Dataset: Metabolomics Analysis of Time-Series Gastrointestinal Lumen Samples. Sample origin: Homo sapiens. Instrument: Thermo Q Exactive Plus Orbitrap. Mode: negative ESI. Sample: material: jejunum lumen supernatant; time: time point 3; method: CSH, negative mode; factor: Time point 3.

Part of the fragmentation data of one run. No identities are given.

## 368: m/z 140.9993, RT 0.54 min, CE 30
dominant: [75.671, 75.938, 80.189, 116.144]

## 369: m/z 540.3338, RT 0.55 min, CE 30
dominant: [540.334]
trace: [135.080, 135.092, 203.023]

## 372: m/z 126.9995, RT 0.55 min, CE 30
dominant: [101.098, 103.318, 104.062, 105.738, 117.341]

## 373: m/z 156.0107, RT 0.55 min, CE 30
dominant: [156.011]
major: [92.049]
trace: [78.972, 79.979]

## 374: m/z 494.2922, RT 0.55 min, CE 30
dominant: [494.292]
trace: [74.977, 96.958]

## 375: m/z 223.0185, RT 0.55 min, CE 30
dominant: [141.015]
trace: [171.931, 203.136, 203.210]

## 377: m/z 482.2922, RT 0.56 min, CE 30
dominant: [482.292]
trace: [82.089, 153.856, 174.853]

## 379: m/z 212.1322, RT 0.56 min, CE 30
dominant: [148.111]
major: [92.049, 136.042, 141.000, 146.096, 156.011]
minor: [134.026, 212.131]

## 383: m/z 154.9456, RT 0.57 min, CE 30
dominant: [154.946]
trace: [72.991, 107.885, 108.933]

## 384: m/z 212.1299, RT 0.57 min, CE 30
dominant: [148.111]
major: [92.049, 136.042, 141.000, 146.096, 156.011]

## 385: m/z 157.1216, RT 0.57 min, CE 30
dominant: [157.122]
minor: [113.924]
trace: [75.007, 89.023, 93.052]

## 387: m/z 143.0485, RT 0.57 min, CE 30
dominant: [143.048]
trace: [115.053]
